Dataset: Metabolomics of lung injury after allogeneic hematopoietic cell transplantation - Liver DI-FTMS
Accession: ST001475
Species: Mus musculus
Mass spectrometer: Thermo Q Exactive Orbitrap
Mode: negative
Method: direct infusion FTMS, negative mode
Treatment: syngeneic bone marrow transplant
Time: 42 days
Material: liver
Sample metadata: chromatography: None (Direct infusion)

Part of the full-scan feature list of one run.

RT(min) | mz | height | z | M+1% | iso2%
5.45 | 923.756 | 8.2e4 | - | - | -
5.54 | 851.583 | 2.1e5 | - | - | -
5.54 | 805.586 | 1.1e5 | - | - | -
5.63 | 775.553 | 7.5e4 | - | - | -
5.63 | 629.493 | 7.1e4 | - | - | -
5.63 | 745.533 | 7.0e4 | - | - | -
5.72 | 894.733 | 2.1e5 | 1 | 33 | -
5.72 | 905.779 | 1.4e5 | - | - | -
5.72 | 916.726 | 9.4e4 | - | - | -
5.72 | 717.611 | 8.2e4 | - | - | -
5.81 | 810.599 | 6.8e4 | - | - | -
5.90 | 795.543 | 7.1e5 | - | - | -
5.90 | 869.568 | 2.2e5 | - | - | -
5.90 | 916.726 | 1.1e5 | - | - | -
5.90 | 858.611 | 8.1e4 | - | - | -
5.90 | 860.618 | 6.5e4 | - | - | -
5.99 | 768.529 | 2.8e5 | - | - | -
5.99 | 892.726 | 1.9e5 | - | - | -
5.99 | 829.593 | 1.5e5 | - | - | -
5.99 | 904.773 | 1.4e5 | - | - | -
5.99 | 905.770 | 1.4e5 | - | - | -
5.99 | 771.557 | 1.2e5 | - | - | -
5.99 | 922.754 | 9.7e4 | - | - | -
5.99 | 1187.831 | 9.4e4 | - | - | -
5.99 | 847.584 | 8.0e4 | 1 | 85 | -
5.99 | 855.600 | 7.9e4 | - | - | -
5.99 | 913.707 | 7.7e4 | - | - | -
5.99 | 774.550 | 7.6e4 | - | - | -
5.99 | 776.556 | 7.1e4 | - | - | -
6.08 | 793.536 | 6.2e5 | - | - | -
6.08 | 827.585 | 2.4e5 | - | - | -
6.08 | 1053.835 | 9.5e4 | - | - | -
6.08 | 1385.807 | 8.4e4 | - | - | -
6.08 | 875.587 | 8.3e4 | - | - | -
6.08 | 926.769 | 7.7e4 | 1 | 86 | -
6.17 | 886.555 | 1.2e6 | - | - | -
6.17 | 216.082 | 8.2e5 | - | - | -
6.17 | 768.547 | 2.7e5 | - | - | -
6.17 | 851.587 | 2.5e5 | - | - | -
6.17 | 1219.821 | 1.1e5 | - | - | -
6.17 | 1387.819 | 8.1e4 | - | - | -
6.17 | 987.844 | 7.1e4 | - | - | -
6.17 | 738.542 | 7.0e4 | - | - | -
6.26 | 917.738 | 1.3e5 | - | - | -
6.26 | 1434.716 | 1.1e5 | - | - | -
6.26 | 925.765 | 8.1e4 | - | - | -
6.26 | 922.753 | 8.1e4 | - | - | -
6.26 | 835.648 | 7.9e4 | - | - | -
6.26 | 832.587 | 7.8e4 | - | - | -
6.53 | 920.849 | 9.9e4 | - | - | -
6.53 | 831.600 | 7.6e4 | - | - | -
6.62 | 1287.825 | 9.1e4 | - | - | -
6.62 | 658.519 | 6.7e4 | - | - | -
6.62 | 1020.842 | 6.7e4 | - | - | -
6.71 | 803.578 | 1.4e5 | - | - | -
6.71 | 714.509 | 8.0e4 | - | - | -
6.71 | 250.976 | 7.2e4 | - | - | -
6.71 | 855.600 | 6.8e4 | - | - | -
6.80 | 737.589 | 7.6e4 | - | - | -
6.80 | 793.524 | 6.9e4 | - | - | -
6.80 | 775.553 | 6.6e4 | - | - | -
6.89 | 768.547 | 2.6e5 | - | - | -
6.89 | 803.570 | 1.6e5 | - | - | -
6.89 | 888.571 | 7.6e4 | - | - | -
6.89 | 831.599 | 7.6e4 | - | - | -
6.89 | 813.540 | 6.1e4 | - | - | -
6.98 | 876.591 | 8.1e4 | - | - | -
6.98 | 792.546 | 7.8e4 | - | - | -
6.98 | 1454.702 | 7.2e4 | - | - | -
6.98 | 777.560 | 6.7e4 | - | - | -
6.98 | 1272.818 | 6.7e4 | - | - | -
7.07 | 875.587 | 8.2e4 | - | - | -
7.07 | 741.528 | 7.8e4 | - | - | -
7.25 | 886.555 | 1.2e6 | - | - | -
7.25 | 474.287 | 6.7e5 | - | - | -
7.25 | 767.508 | 7.2e4 | - | - | -
7.25 | 1276.739 | 6.3e4 | - | - | -
7.34 | 1004.826 | 7.1e4 | - | - | -
7.34 | 1224.820 | 7.0e4 | - | - | -
7.43 | 891.723 | 2.0e5 | - | - | -
7.43 | 770.554 | 1.5e5 | - | - | -
7.43 | 1450.796 | 1.0e5 | - | - | -
7.43 | 774.550 | 8.5e4 | - | - | -
7.43 | 774.568 | 7.3e4 | - | - | -
7.52 | 216.082 | 8.2e5 | - | - | -
7.52 | 768.547 | 2.7e5 | - | - | -
7.52 | 917.738 | 1.2e5 | - | - | -
7.52 | 854.595 | 9.5e4 | 1 | 71 | -
7.52 | 1073.833 | 7.2e4 | - | - | -
7.61 | 771.557 | 1.2e5 | - | - | -
7.61 | 1387.819 | 7.9e4 | - | - | -
7.61 | 156.090 | 7.0e4 | - | - | -
7.70 | 922.754 | 8.7e4 | - | - | -
7.70 | 1342.731 | 6.5e4 | - | - | -
7.70 | 582.948 | 6.3e4 | - | - | -
7.70 | 833.608 | 6.2e4 | - | - | -
7.79 | 311.169 | 8.0e4 | - | - | -
7.88 | 750.546 | 8.2e4 | - | - | -
7.88 | 831.599 | 6.7e4 | - | - | -
7.88 | 835.648 | 6.2e4 | - | - | -
